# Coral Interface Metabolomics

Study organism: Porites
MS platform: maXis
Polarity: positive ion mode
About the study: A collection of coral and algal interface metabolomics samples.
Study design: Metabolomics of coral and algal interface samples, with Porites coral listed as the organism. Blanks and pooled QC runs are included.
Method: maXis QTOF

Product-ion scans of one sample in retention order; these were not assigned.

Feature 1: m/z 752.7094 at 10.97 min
MZ=196.8615, ab=157 | MZ=208.8829, ab=127 | MZ=229.0121, ab=127
MZ=276.0324, ab=128 | MZ=326.7167, ab=128 | MZ=372.7338, ab=345
MZ=374.7351, ab=224 | MZ=425.7390, ab=226 | MZ=428.7006, ab=368
MZ=430.6938, ab=999 | MZ=432.6892, ab=535 | MZ=434.6897, ab=242
MZ=482.7300, ab=176 | MZ=483.6924, ab=190 | MZ=485.6913, ab=136
MZ=486.6590, ab=378 | MZ=488.6556, ab=199 | MZ=490.6522, ab=314

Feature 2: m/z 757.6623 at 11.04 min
MZ=142.9367, ab=157 | MZ=195.1031, ab=150 | MZ=196.8685, ab=150
MZ=256.8160, ab=408 | MZ=358.1263, ab=164 | MZ=374.7336, ab=291
MZ=376.7387, ab=361 | MZ=388.8847, ab=150 | MZ=428.7066, ab=190
MZ=430.6992, ab=406 | MZ=432.6899, ab=497 | MZ=436.6848, ab=216
MZ=486.6573, ab=265 | MZ=488.6565, ab=999 | MZ=490.6538, ab=908
MZ=544.6077, ab=270 | MZ=546.6176, ab=342 | MZ=548.6120, ab=220

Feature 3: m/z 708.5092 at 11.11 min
MZ=142.9317, ab=145 | MZ=186.0525, ab=121 | MZ=249.1557, ab=119
MZ=256.8114, ab=153 | MZ=307.1902, ab=123 | MZ=312.7725, ab=145
MZ=326.9534, ab=123 | MZ=367.7787, ab=123 | MZ=495.2649, ab=535
MZ=496.2673, ab=228 | MZ=530.9065, ab=123 | MZ=551.3302, ab=745
MZ=552.3228, ab=337 | MZ=607.3867, ab=999 | MZ=608.3973, ab=301
MZ=609.3950, ab=184 | MZ=663.4501, ab=606 | MZ=664.4581, ab=337

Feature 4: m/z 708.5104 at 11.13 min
MZ=168.0320, ab=79 | MZ=193.0368, ab=73 | MZ=254.8201, ab=200
MZ=312.7808, ab=99 | MZ=329.2328, ab=92 | MZ=332.9802, ab=78
MZ=440.1828, ab=71 | MZ=442.1702, ab=101 | MZ=495.2631, ab=366
MZ=496.2678, ab=140 | MZ=551.3250, ab=357 | MZ=552.3317, ab=368
MZ=573.0288, ab=76 | MZ=607.2579, ab=71 | MZ=607.3879, ab=999
MZ=608.3915, ab=302 | MZ=663.4504, ab=489 | MZ=664.4567, ab=260

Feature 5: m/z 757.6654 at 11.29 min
MZ=196.8560, ab=603 | MZ=197.1267, ab=451 | MZ=256.8171, ab=579
MZ=258.8139, ab=743 | MZ=316.7685, ab=445 | MZ=370.7441, ab=518
MZ=374.7330, ab=542 | MZ=375.2156, ab=396 | MZ=428.7026, ab=524
MZ=430.7124, ab=445 | MZ=432.6974, ab=615 | MZ=486.6556, ab=536
MZ=486.7587, ab=396 | MZ=487.6977, ab=402 | MZ=489.6895, ab=530
MZ=492.6506, ab=999 | MZ=544.6171, ab=639 | MZ=546.6133, ab=957

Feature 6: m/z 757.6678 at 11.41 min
MZ=175.1334, ab=113 | MZ=256.8175, ab=253 | MZ=265.1155, ab=115
MZ=354.7906, ab=132 | MZ=370.7371, ab=170 | MZ=374.7308, ab=153
MZ=430.6955, ab=223 | MZ=432.6898, ab=245 | MZ=434.6976, ab=171
MZ=436.6851, ab=125 | MZ=486.6572, ab=180 | MZ=488.6529, ab=321
MZ=490.6520, ab=999 | MZ=492.6510, ab=298 | MZ=494.6566, ab=193
MZ=544.6194, ab=115 | MZ=546.6152, ab=213 | MZ=548.6084, ab=165

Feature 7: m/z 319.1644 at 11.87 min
MZ=82.9317, ab=121 | MZ=104.0332, ab=101 | MZ=158.0573, ab=104
MZ=193.1143, ab=113 | MZ=197.0682, ab=110 | MZ=198.9929, ab=97
MZ=203.0997, ab=95 | MZ=213.1098, ab=166 | MZ=225.8044, ab=159
MZ=237.1065, ab=212 | MZ=238.1061, ab=93 | MZ=263.1150, ab=201
MZ=263.1569, ab=106 | MZ=275.1677, ab=128 | MZ=278.1534, ab=110
MZ=288.1007, ab=93 | MZ=302.1495, ab=139 | MZ=319.1631, ab=999

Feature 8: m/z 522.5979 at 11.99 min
MZ=80.9361, ab=179 | MZ=82.9301, ab=114 | MZ=90.9645, ab=146
MZ=103.9949, ab=131 | MZ=138.8921, ab=131 | MZ=147.0017, ab=153
MZ=149.0764, ab=146 | MZ=163.0653, ab=138 | MZ=196.8566, ab=174
MZ=229.1178, ab=168 | MZ=233.0127, ab=256 | MZ=258.8124, ab=155
MZ=287.1169, ab=118 | MZ=327.1989, ab=131 | MZ=337.1000, ab=233
MZ=374.9087, ab=142 | MZ=458.2831, ab=123 | MZ=522.5980, ab=999

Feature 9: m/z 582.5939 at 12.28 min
MZ=103.9951, ab=139 | MZ=147.0014, ab=173 | MZ=198.8759, ab=145
MZ=208.0599, ab=120 | MZ=219.9294, ab=118 | MZ=223.1248, ab=118
MZ=223.8826, ab=154 | MZ=266.2304, ab=148 | MZ=274.1376, ab=132
MZ=281.2988, ab=141 | MZ=282.2756, ab=999 | MZ=299.3047, ab=842
MZ=300.3062, ab=200 | MZ=346.8678, ab=123 | MZ=383.1875, ab=136
MZ=520.5856, ab=145 | MZ=537.5328, ab=184 | MZ=580.9002, ab=123

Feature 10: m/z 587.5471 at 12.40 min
MZ=80.9395, ab=192 | MZ=98.0800, ab=141 | MZ=104.0000, ab=139
MZ=117.0454, ab=146 | MZ=142.8866, ab=146 | MZ=147.0079, ab=276
MZ=200.8563, ab=149 | MZ=207.0937, ab=129 | MZ=208.8760, ab=129
MZ=220.9466, ab=163 | MZ=222.9071, ab=151 | MZ=270.9694, ab=129
MZ=281.8421, ab=141 | MZ=335.1311, ab=156 | MZ=355.1226, ab=139
MZ=407.0612, ab=144 | MZ=459.2782, ab=170 | MZ=587.5467, ab=999

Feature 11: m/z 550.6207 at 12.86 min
MZ=133.0780, ab=608 | MZ=140.8952, ab=684 | MZ=176.0523, ab=738
MZ=187.9748, ab=738 | MZ=200.8531, ab=999 | MZ=214.0051, ab=619
MZ=220.9469, ab=684 | MZ=230.9778, ab=793 | MZ=251.1243, ab=760
MZ=255.0648, ab=652 | MZ=256.8134, ab=782 | MZ=300.3206, ab=673
MZ=313.8920, ab=641 | MZ=348.1191, ab=749 | MZ=377.6922, ab=749
MZ=427.3166, ab=728 | MZ=488.5064, ab=619 | MZ=495.0128, ab=706

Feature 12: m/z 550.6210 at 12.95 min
MZ=80.9342, ab=130 | MZ=127.0251, ab=127 | MZ=138.8966, ab=125
MZ=147.0034, ab=154 | MZ=198.8551, ab=213 | MZ=207.0454, ab=125
MZ=218.9098, ab=114 | MZ=231.0775, ab=114 | MZ=233.0429, ab=125
MZ=234.0150, ab=114 | MZ=247.0489, ab=130 | MZ=248.2001, ab=136
MZ=253.9250, ab=138 | MZ=254.8173, ab=191 | MZ=321.1713, ab=125
MZ=352.3677, ab=119 | MZ=370.1851, ab=130 | MZ=550.6250, ab=999

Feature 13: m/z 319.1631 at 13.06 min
MZ=93.0293, ab=73 | MZ=96.9118, ab=88 | MZ=107.0495, ab=76
MZ=138.1170, ab=88 | MZ=151.0679, ab=94 | MZ=212.0994, ab=168
MZ=213.1072, ab=585 | MZ=214.1112, ab=130 | MZ=215.1255, ab=114
MZ=215.1488, ab=99 | MZ=236.0958, ab=143 | MZ=237.1084, ab=114
MZ=238.1093, ab=159 | MZ=260.0888, ab=95 | MZ=261.1038, ab=120
MZ=262.1164, ab=118 | MZ=278.1353, ab=75 | MZ=319.1618, ab=999

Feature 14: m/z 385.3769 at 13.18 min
MZ=118.0738, ab=114 | MZ=149.0739, ab=118 | MZ=158.9660, ab=132
MZ=188.0294, ab=146 | MZ=197.0824, ab=135 | MZ=197.1968, ab=123
MZ=220.1175, ab=118 | MZ=227.1239, ab=121 | MZ=237.1149, ab=121
MZ=246.2810, ab=132 | MZ=253.2395, ab=112 | MZ=320.1462, ab=130
MZ=324.2389, ab=130 | MZ=324.3219, ab=999 | MZ=325.3302, ab=321
MZ=326.3341, ab=121 | MZ=327.3353, ab=116 | MZ=383.1553, ab=128

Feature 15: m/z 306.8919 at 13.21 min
MZ=125.0699, ab=133 | MZ=131.0401, ab=128 | MZ=140.0611, ab=126
MZ=165.1058, ab=135 | MZ=166.0871, ab=124 | MZ=167.8776, ab=133
MZ=168.0837, ab=141 | MZ=190.0930, ab=124 | MZ=193.1476, ab=135
MZ=207.1198, ab=999 | MZ=208.1251, ab=196 | MZ=209.0985, ab=159
MZ=220.8972, ab=126 | MZ=224.8648, ab=128 | MZ=230.8720, ab=128
MZ=242.8692, ab=141 | MZ=249.1304, ab=226 | MZ=250.8849, ab=120
